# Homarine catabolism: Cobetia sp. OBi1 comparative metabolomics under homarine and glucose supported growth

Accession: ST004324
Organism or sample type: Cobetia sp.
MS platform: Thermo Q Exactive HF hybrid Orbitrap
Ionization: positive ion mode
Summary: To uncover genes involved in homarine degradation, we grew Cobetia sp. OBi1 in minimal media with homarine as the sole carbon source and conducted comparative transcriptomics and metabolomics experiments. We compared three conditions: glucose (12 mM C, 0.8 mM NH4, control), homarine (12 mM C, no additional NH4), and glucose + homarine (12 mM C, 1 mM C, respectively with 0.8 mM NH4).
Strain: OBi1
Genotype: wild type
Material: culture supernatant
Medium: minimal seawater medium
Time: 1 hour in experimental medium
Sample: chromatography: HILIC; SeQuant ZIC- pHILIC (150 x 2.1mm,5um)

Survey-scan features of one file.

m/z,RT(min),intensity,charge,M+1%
120.056,16.20,6.1e4,-,-
84.081,16.20,2.3e4,-,-
136.062,16.20,2.1e4,-,-
113.046,16.20,2.1e4,-,-
165.071,16.20,2.1e4,-,-
106.066,16.20,2.1e4,-,-
134.097,16.20,1.9e4,-,-
140.144,16.20,1.9e4,-,-
96.045,16.21,1.3e5,-,-
216.095,16.21,2.9e4,-,-
144.081,16.21,2.8e4,-,-
113.108,16.23,1.2e5,-,-
111.092,16.23,1.1e5,-,-
143.082,16.23,1.1e5,-,-
158.986,16.23,9.1e4,-,-
198.017,16.23,3.2e4,-,-
70.041,16.23,2.5e4,-,-
131.082,16.23,2.0e4,-,-
136.076,16.23,2.0e4,-,-
102.092,16.24,1.2e5,-,-
318.113,16.24,1.8e4,-,-
108.045,16.24,1.8e4,-,-
183.993,16.26,1.9e4,-,-
398.041,16.28,1.9e4,-,-
105.043,16.29,6.1e4,-,-
95.050,16.31,9.1e4,-,-
399.891,16.31,2.6e4,-,-
209.013,16.32,1.3e5,-,-
93.022,16.32,8.8e4,-,-
164.971,16.32,8.2e4,-,-
202.964,16.32,4.1e4,-,-
196.995,16.32,2.0e4,-,-
128.071,16.32,1.8e4,-,-
97.077,16.34,1.3e5,-,-
249.962,16.34,4.6e4,-,-
183.010,16.35,4.3e4,-,-
335.978,16.35,2.7e4,-,-
268.993,16.35,2.3e4,-,-
208.935,16.37,1.1e5,-,-
181.997,16.37,4.3e4,-,-
